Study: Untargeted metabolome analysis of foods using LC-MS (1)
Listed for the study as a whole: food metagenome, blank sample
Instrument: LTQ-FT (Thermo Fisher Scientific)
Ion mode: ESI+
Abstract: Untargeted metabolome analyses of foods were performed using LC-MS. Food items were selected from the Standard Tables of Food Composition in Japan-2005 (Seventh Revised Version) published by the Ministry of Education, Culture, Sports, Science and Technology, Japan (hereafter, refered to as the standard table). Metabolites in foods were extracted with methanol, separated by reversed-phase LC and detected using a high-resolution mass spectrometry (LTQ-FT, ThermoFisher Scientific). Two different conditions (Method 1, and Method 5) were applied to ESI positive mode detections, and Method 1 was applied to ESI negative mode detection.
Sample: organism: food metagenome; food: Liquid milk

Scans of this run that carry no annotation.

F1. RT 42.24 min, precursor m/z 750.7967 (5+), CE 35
677.7058;393
684.5314;383
689.0671;1000
716.2786;421
721.1301;748
740.8339;337
852.0813;336
852.7097;239
960.9020;301
1990.0632;264

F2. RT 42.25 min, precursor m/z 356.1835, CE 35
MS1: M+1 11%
103.9441;71
184.0777;380
338.2302;1000

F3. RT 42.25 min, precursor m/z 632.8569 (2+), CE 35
470.3611;312
478.2250;402
566.5164;228
573.3024;485
674.3821;221
769.5229;615
826.5213;801
830.5637;418
1131.6897;1000
1132.7634;264

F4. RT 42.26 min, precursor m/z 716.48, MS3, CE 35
635.3983;73
652.3334;41
676.2880;41
677.2219;39
679.9998;51
684.5136;1000
685.3877;105
688.7332;30
689.4630;61
705.7202;29

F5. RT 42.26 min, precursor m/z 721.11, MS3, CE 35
222.5002;245
508.9837;268
608.9428;1000
658.9278;126
677.7964;109
684.8671;156
689.7299;345
704.7731;582
708.4763;225
710.4323;152

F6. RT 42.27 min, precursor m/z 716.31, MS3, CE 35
549.0336;26
635.3502;23
677.4099;151
679.8977;72
680.6074;62
684.4548;1000
685.2246;31
685.9623;100
688.4996;98
699.6246;22

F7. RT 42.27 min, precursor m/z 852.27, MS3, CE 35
638.1160;347
656.2204;297
718.5859;368
720.5658;685
729.8591;337
808.0864;320
809.3674;833
814.5252;354
840.4174;1000
849.8883;341

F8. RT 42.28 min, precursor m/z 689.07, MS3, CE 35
531.9338;37
603.4752;29
639.7023;110
649.5151;37
656.9776;54
673.6271;54
677.1714;154
677.8454;1000
679.4539;55
680.2409;172

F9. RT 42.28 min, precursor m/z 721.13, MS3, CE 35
639.3923;489
646.6523;244
656.5953;200
680.7076;508
682.1845;1000
683.3242;183
684.7065;872
686.8651;230
688.9731;460
708.0909;704

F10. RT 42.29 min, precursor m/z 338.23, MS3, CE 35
98.7171;32
143.0583;19
163.1290;49
180.9758;55
279.1793;1000

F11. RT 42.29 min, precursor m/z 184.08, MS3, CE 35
60.0813;61
62.4339;16
70.9272;15
85.9860;1000
124.9731;481

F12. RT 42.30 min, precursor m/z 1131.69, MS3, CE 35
478.2809;12
830.4242;51
848.9293;12
968.4709;11
983.8962;10
984.5669;13
1070.8876;11
1087.8851;35
1103.6902;1000

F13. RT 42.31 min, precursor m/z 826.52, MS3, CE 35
410.4111;273
467.2354;130
573.3212;194
666.3795;443
683.5186;154
694.4556;704
711.6198;851
729.5817;1000
808.7590;352
809.6359;500

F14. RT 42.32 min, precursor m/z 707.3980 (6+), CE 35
507.0107;198
550.0359;384
583.0196;804
620.7573;324
647.2195;965
738.1381;1000
794.8678;397
832.6036;756
908.5977;249
984.0004;215

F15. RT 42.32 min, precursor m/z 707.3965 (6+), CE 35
506.8979;223
550.0499;310
583.1125;654
620.6448;243
647.2269;922
738.1713;1000
794.8549;286
832.2466;370
832.9800;309
983.6441;296

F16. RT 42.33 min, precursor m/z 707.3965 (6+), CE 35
431.9171;258
549.9432;305
582.9379;453
620.7864;300
647.2061;755
738.0172;1000
794.9067;401
832.5718;598
983.7212;437
1983.7966;321

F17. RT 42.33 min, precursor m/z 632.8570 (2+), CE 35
421.1698;267
470.4944;310
478.2302;349
573.4217;506
769.5358;674
826.6065;943
827.5538;310
830.6033;539
1131.7317;1000
1132.6755;703

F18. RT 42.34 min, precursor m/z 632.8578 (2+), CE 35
478.3214;380
520.2401;195
566.4453;247
573.4954;397
674.2783;202
769.5340;469
826.5958;796
830.5821;458
1131.7129;1000
1132.7415;233

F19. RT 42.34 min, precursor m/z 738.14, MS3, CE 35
436.5861;400
467.5840;738
531.8566;390
576.1165;333
589.8299;1000
623.2593;389
702.3204;304
707.4296;498
714.0703;852
716.2932;387

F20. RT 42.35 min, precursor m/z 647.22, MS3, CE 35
364.4150;131
519.4152;92
547.4750;115
564.3314;97
583.7640;87
591.8325;128
624.7173;113
629.4506;278
638.3253;1000
639.2696;317

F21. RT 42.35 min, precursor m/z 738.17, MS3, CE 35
409.8884;532
467.9413;1000
497.6550;431
558.5897;497
608.5930;369
645.4459;408
654.7043;371
658.3109;458
688.0923;843
727.7581;591

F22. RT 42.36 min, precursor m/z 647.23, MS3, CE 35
382.1439;92
520.3662;102
569.8917;126
582.9097;128
599.3737;80
617.6506;88
629.2444;243
633.3796;93
638.2687;1000
639.2524;291

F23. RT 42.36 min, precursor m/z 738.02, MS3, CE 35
454.1640;236
467.4822;1000
510.1472;185
519.6890;212
589.6736;490
608.5577;234
674.5032;343
689.6052;189
708.8849;477
718.9866;246

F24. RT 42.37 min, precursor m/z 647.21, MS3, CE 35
364.2772;164
519.4647;358
547.5014;157
562.0369;154
564.3446;157
617.9396;155
629.2990;227
630.1164;470
637.9824;652
638.6979;1000

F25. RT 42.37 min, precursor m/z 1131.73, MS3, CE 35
478.3766;40
646.1553;23
669.5175;27
677.6128;28
830.6851;21
848.6747;44
984.7698;18
1086.6492;13
1088.0444;16
1103.6613;1000

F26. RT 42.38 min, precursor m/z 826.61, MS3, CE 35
407.1507;175
409.9136;228
556.3988;205
573.5248;157
683.4080;214
694.5386;254
711.7151;169
729.6259;1000
730.7336;205
809.4957;688

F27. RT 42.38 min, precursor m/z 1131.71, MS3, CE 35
830.6094;97
848.7510;21
887.6650;18
983.7406;11
984.8309;18
1087.7590;12
1103.1716;99
1103.8365;1000

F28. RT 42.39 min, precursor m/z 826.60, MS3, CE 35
410.2360;307
519.4185;145
573.4691;201
694.3543;458
711.6091;435
729.5560;1000
730.5408;196
792.3800;133
808.2995;348
809.4840;398

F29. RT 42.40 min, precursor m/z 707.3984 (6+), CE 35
549.8697;334
582.9889;540
620.6835;211
647.2783;926
738.1115;1000
794.6915;254
832.5431;638
908.9976;243
983.7005;332
1991.6830;344

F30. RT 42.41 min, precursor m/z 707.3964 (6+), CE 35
431.8128;204
549.9216;258
583.0098;511
621.0798;241
647.2852;863
738.1461;1000
794.7546;366
832.4976;400
865.7586;323
984.1438;301

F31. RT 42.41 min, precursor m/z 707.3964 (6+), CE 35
550.0648;379
583.0013;775
620.7806;348
647.0123;687
647.6251;313
738.1357;1000
794.8703;348
832.6406;630
908.8496;284
983.5543;323

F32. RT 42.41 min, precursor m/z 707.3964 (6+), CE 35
431.9446;262
506.9656;273
549.8752;313
583.1245;630
620.7366;384
647.2403;864
738.0573;1000
794.7623;375
832.4854;525
908.6918;249

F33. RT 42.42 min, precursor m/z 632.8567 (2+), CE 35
421.1193;173
478.2894;223
502.3653;191
573.4149;377
595.9929;188
674.2888;206
769.6348;517
826.5304;523
830.6005;347
1131.6636;1000

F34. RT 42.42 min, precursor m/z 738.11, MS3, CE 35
467.5522;1000
534.2731;224
567.8300;310
589.4342;288
609.8887;286
655.1373;365
664.4949;159
709.4755;268
713.4650;230
729.2430;163

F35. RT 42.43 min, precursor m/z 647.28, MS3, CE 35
497.9346;82
547.6083;79
569.3629;107
570.5051;101
583.5104;142
590.4886;114
629.7187;103
633.4678;99
638.3663;1000
639.2839;151

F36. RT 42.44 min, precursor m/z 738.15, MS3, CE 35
467.4210;747
541.2932;341
567.1398;254
589.6747;583
609.6993;277
638.5350;429
679.4553;418
690.4224;266
709.6749;1000
716.5763;374

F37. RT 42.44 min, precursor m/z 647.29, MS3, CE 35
364.3716;105
519.4946;388
520.4123;103
564.3870;117
578.8066;113
583.6707;101
621.4141;103
629.9642;302
638.3188;1000
639.0651;307

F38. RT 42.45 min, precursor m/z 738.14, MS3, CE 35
226.2390;155
296.1511;179
467.4075;766
567.6133;478
589.6712;1000
709.1087;794
716.1640;242
718.1212;256
724.8640;398
727.9542;285

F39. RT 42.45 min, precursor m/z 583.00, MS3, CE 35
466.0737;166
483.3774;203
519.2772;240
520.5292;234
526.5543;138
539.8293;152
549.7570;207
550.7521;175
571.4224;1000
573.6483;618

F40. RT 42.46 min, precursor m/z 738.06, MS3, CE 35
454.4566;482
467.4261;468
497.4354;184
589.4785;604
590.0825;455
608.6530;228
621.6434;200
625.0477;1000
710.3249;245
718.8775;324

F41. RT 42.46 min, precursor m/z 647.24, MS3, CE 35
519.6241;628
564.3894;251
569.9965;237
583.3380;372
617.5560;271
629.4239;217
630.4301;410
633.2068;240
638.2202;1000
639.4032;774

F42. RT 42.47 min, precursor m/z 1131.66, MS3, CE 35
393.2657;23
674.4708;15
797.0372;24
830.6022;53
887.8573;26
984.4187;20
1070.9443;13
1087.7977;33
1103.6694;1000
1104.4368;19

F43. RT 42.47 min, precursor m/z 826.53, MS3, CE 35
410.4814;463
467.4031;304
582.5989;317
654.2072;199
672.7999;240
683.8807;287
711.5109;1000
729.5242;888
808.5729;356
809.5963;968

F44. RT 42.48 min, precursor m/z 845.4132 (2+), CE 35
415.2825;222
725.5735;102
729.5197;79
734.5997;234
743.4253;145
814.3379;64
1144.5596;85
1257.6577;91
1275.6117;1000
1276.6661;214

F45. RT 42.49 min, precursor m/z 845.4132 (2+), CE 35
415.2756;232
705.6279;88
725.6501;82
734.6163;239
743.6064;179
827.7358;86
1144.6375;85
1257.6405;96
1275.6144;1000
1276.6666;510

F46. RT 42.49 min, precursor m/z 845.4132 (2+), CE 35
415.2657;292
725.7496;101
734.4611;114
735.0973;132
743.4788;173
744.2253;93
1257.5779;106
1275.6051;1000
1276.6447;603
1277.6266;204

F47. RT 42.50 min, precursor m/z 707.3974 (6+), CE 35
549.9892;350
583.0722;500
620.6612;308
647.0018;449
647.7050;331
738.0926;1000
794.8901;421
832.6013;478
865.6606;266
1997.1970;306

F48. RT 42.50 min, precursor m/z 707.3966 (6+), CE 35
550.0262;456
583.0424;747
620.5546;260
647.2541;808
733.8402;246
738.1662;1000
794.9288;625
832.3333;448
983.6865;403
1990.8582;719

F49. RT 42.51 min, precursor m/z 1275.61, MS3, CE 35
792.4283;57
942.6218;125
1047.1174;65
1065.6763;184
1213.6941;81
1231.6753;113
1239.6017;291
1240.8330;87
1257.6102;1000
1258.6277;291

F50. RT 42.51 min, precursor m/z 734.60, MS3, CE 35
627.3786;222
654.3073;220
655.3417;171
670.1383;264
696.3835;383
711.6089;331
716.3684;189
716.9709;277
721.0431;231
725.5013;1000

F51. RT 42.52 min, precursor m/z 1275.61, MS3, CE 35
598.3916;87
942.7568;114
1065.4526;131
1144.4716;94
1199.4871;122
1231.6125;106
1239.7756;324
1240.7046;83
1257.6628;1000
1258.6805;204

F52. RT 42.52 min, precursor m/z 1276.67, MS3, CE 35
943.4647;204
1065.5967;254
1066.5603;247
1214.6694;168
1232.6289;294
1240.3159;272
1241.3772;267
1257.7206;429
1258.5752;1000
1259.4041;346

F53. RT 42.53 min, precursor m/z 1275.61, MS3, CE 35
942.3595;238
1065.5323;121
1213.7517;108
1221.6206;81
1222.6521;84
1231.5449;157
1239.6315;520
1240.7283;181
1257.5593;1000
1258.7024;285

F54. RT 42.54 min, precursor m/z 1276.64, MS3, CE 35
942.8701;105
1200.0790;110
1214.0553;99
1232.3933;108
1239.6941;107
1240.6453;384
1241.5715;193
1257.8723;605
1258.7322;1000
1259.6213;428

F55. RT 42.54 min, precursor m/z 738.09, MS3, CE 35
467.7242;1000
523.8258;344
589.4590;806
608.5644;273
625.3344;322
645.3943;234
665.2914;200
674.2958;305
675.4818;209
709.2886;432

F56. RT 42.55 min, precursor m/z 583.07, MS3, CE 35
456.6380;188
489.5898;156
509.1497;186
519.5209;194
526.3825;865
545.2755;351
550.1695;156
567.9972;258
571.3539;1000
573.9323;293

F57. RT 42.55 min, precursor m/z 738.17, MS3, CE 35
454.3554;381
467.5483;1000
590.0351;647
605.2137;343
638.2224;336
653.7882;568
674.8727;380
707.6451;503
714.1083;699
729.6254;304

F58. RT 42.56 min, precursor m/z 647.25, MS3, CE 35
505.8794;79
519.4638;96
520.4045;88
547.2984;74
564.5476;131
629.5013;219
630.3456;202
633.0872;152
638.2098;1000
639.1224;363

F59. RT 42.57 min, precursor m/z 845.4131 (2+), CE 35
415.3165;196
705.4811;72
725.5690;79
734.5776;172
743.5225;125
827.6332;81
1144.5854;72
1257.6112;150
1275.5831;1000
1276.7087;250

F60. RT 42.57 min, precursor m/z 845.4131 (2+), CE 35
415.2870;206
705.7070;94
734.3243;91
735.1077;179
743.4830;110
827.6435;78
1144.5815;79
1257.6641;100
1275.6281;1000
1276.6604;425

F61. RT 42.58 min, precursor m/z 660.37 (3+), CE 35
543.4274;291
712.0390;401
712.6540;219
719.1556;349
747.6833;317
768.6012;331
769.2274;229
804.1290;1000
804.7871;708
882.3699;715

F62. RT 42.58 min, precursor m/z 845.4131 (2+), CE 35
415.2875;238
705.7028;75
725.6932;113
734.6789;214
743.6331;223
1144.6021;80
1258.6953;83
1275.6340;1000
1276.7013;601
1277.6622;226

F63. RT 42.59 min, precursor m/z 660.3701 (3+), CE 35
486.5216;106
543.4520;188
604.9576;91
712.1748;324
719.0821;230
747.4611;140
768.7008;384
771.5883;126
804.1907;1000
882.1214;344

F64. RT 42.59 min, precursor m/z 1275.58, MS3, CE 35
792.6281;93
796.4648;70
942.4100;153
1047.1715;72
1065.4430;110
1073.6498;73
1213.5126;80
1239.4894;310
1257.5747;1000
1258.6262;325

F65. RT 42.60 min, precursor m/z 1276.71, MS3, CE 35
773.8242;123
973.2590;163
1065.6626;234
1066.5127;156
1112.0698;104
1139.8080;163
1145.7263;106
1240.4041;215
1258.8096;1000
1259.7036;161

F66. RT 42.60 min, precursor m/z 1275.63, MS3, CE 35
608.3379;87
1065.3878;127
1073.7311;89
1144.7173;82
1199.6343;129
1213.5481;81
1231.6831;206
1239.6025;325
1257.6482;1000
1258.4685;164

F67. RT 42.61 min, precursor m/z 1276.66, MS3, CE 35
943.6042;151
1008.9592;182
1066.4343;99
1214.5908;237
1223.6313;98
1240.6625;250
1241.7842;115
1257.5074;345
1258.6252;1000
1259.6143;477

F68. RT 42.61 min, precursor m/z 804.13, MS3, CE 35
543.3442;12
633.5020;12
646.0912;29
652.4553;119
653.4945;25
654.6952;1000
656.4537;462
657.5338;77
782.1318;26
795.5156;31

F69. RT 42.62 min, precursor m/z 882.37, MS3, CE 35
645.3809;25
646.0035;25
652.5528;127
653.4759;31
654.6959;1000
655.5554;51
656.5225;784
657.5211;327
703.0983;25
853.3029;31

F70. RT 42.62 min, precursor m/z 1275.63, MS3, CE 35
942.5621;162
1065.5247;95
1199.6399;124
1213.5752;107
1230.9276;95
1231.5715;221
1239.6741;204
1247.3762;120
1257.6296;1000
1258.5636;219

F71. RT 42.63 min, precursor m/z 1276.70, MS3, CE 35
943.5093;105
1047.6940;89
1145.5406;89
1200.5293;103
1232.3662;165
1240.5588;263
1241.5309;114
1257.4625;137
1258.5951;1000
1259.6976;111

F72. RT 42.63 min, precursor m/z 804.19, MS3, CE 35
543.5497;36
576.7001;24
622.8903;15
636.9501;19
652.5675;133
654.5478;1000
655.1703;100
656.5283;369
657.6022;51
704.2049;17

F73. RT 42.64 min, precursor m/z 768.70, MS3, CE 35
632.5515;15
646.6432;22
652.5672;42
653.5252;19
654.6594;1000
656.5833;199

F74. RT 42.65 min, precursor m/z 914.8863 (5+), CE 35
968.6708;68
1043.9194;77
1059.8973;108
1064.3004;62
1068.7228;1000
1924.0321;52
1964.4086;107
1986.1769;50
1988.0482;78
1998.2484;108

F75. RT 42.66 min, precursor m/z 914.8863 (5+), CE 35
897.3018;51
968.7114;51
1044.0909;58
1068.8732;1000
1965.3868;42
1968.4449;181
1974.8373;178
1976.8728;59
1987.2306;39
1995.8586;42

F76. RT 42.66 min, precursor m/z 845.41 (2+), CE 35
415.3051;183
705.5622;85
725.8134;89
729.4039;62
734.5552;178
743.6836;133
1144.6337;103
1257.6346;91
1275.5751;1000
1276.6891;280

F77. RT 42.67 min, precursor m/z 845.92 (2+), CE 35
415.2797;223
705.7597;95
725.6321;94
734.4958;112
735.1268;98
743.6448;168
1144.6732;117
1257.6864;134
1275.6688;1000
1276.6783;498

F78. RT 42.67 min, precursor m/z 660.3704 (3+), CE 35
543.5043;257
712.2233;530
719.1056;375
747.6586;434
768.7838;686
771.5516;177
804.0909;1000
804.7258;755
882.1018;541
882.7282;385

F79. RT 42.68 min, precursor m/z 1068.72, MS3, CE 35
837.1938;435
912.4572;625
921.2145;448
930.4735;1000
956.6578;676
965.7312;756
1023.2231;612
1039.5258;452
1050.8054;839
1055.7128;406

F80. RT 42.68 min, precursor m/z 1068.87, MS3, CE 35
908.5441;525
912.0165;475
916.0771;636
930.3541;874
963.3014;457
968.6229;547
1018.1362;526
1022.2539;1000
1034.8484;479
1048.0593;483

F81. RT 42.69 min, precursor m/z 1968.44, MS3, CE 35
1820.8362;464
1864.9851;1000
1876.4895;370
1898.0911;387
1906.7163;534
1934.4854;853
1938.1311;336
1939.3740;516
1950.7344;402
1951.3933;622

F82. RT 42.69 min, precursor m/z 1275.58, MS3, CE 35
814.1686;73
942.3967;89
1065.5723;236
1144.6313;65
1222.6664;139
1231.6975;69
1239.6355;309
1240.6311;95
1257.5929;1000
1258.6741;241

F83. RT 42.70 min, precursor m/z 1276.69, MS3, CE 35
660.3427;205
1016.5085;191
1065.7108;152
1066.5599;233
1126.5842;279
1223.6737;204
1240.5532;478
1257.3871;187
1258.7465;1000
1259.8926;147

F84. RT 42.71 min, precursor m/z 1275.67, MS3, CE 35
581.1498;84
796.3779;106
814.3842;87
919.2235;84
1065.5779;110
1239.3864;309
1240.2732;127
1247.2833;117
1257.5726;1000
1258.5743;159

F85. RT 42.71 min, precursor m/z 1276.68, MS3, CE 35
943.5248;251
985.9209;294
1008.5150;271
1029.4009;300
1066.5687;631
1200.8594;280
1222.4950;291
1257.9951;1000
1258.7841;992
1259.6016;303

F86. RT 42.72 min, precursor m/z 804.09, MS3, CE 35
464.3816;18
636.9701;19
652.5491;184
653.4118;46
654.6761;1000
656.5301;540
657.6695;109
663.2945;31
712.0988;17
795.2873;21

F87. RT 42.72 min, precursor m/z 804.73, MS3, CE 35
652.5718;116
653.4845;27
654.6278;1000
655.5295;84
656.5560;439
657.7336;80
703.4620;42
781.1895;14
786.2227;18
795.4731;11

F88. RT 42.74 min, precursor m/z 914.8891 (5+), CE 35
897.2432;51
968.7266;68
1044.0521;52
1059.8433;65
1068.7286;1000
1948.9480;65
1966.1993;54
1968.4139;43
1969.4655;55
1997.7810;46

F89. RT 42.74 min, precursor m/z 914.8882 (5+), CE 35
897.3329;54
968.8306;64
1044.2352;38
1059.7620;23
1064.2166;49
1068.2808;23
1068.8953;1000
1363.7190;19
1944.4309;37
1987.5492;19

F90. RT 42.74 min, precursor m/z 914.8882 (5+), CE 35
1059.9658;437
1858.8961;323
1868.8644;410
1911.0260;472
1911.7721;460
1913.9016;230
1964.7664;279
1975.1085;352
1976.8671;443
1997.1531;1000

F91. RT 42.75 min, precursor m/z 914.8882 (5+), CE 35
300.1792;15
874.7787;15
897.3642;48
968.8206;39
1015.9041;15
1044.2417;42
1064.3822;18
1068.9432;1000
1069.9978;29
1985.5798;31

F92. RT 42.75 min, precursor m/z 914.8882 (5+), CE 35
300.2447;13
897.1068;19
968.9669;66
1044.2360;54
1059.9729;27
1064.6038;24
1069.0179;1000
1069.9851;32
1070.6930;17
1921.7357;37

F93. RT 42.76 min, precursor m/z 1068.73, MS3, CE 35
907.6938;475
915.7416;820
944.1958;568
949.5286;467
989.8423;457
994.3700;441
1022.9758;485
1034.8394;836
1050.9658;831
1055.4244;1000

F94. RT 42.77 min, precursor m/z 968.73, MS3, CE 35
412.3953;112
730.0536;332
854.3081;1000
873.7800;278

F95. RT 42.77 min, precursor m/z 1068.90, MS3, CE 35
921.0940;803
930.3466;978
965.8748;952
1007.1215;887
1021.7035;436
1022.7461;905
1035.1184;790
1047.9502;1000
1050.7964;592
1053.8420;472

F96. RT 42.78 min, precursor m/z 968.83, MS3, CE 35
625.2587;312
721.1030;616
744.4435;321
754.8081;363
788.0609;580
871.4861;368
908.8104;1000
934.6668;538
936.0172;819
943.9288;268

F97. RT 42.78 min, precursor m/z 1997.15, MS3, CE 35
1861.1763;1000
1863.7939;169
1951.4783;811
1963.2410;686
1965.7185;152
1966.9731;160
1980.8494;487
1983.3171;121
1985.2300;648
1987.4155;158

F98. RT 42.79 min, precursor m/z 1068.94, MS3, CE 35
908.9530;444
912.7089;355
930.3879;1000
956.5552;552
965.7522;760
1031.4395;410
1035.1880;889
1048.4626;474
1050.5508;469
1055.5375;386

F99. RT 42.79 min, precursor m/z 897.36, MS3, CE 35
518.0521;180
567.7280;144
728.8945;236
744.2319;162
775.7032;471
778.9997;358
784.7924;1000
865.6786;50
873.5784;270

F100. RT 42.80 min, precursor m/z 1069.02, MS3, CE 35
908.6910;315
912.1874;300
930.3865;694
961.4036;309
1018.2869;369
1022.5436;791
1035.1899;1000
1036.1906;378
1048.4520;323
1051.0542;476
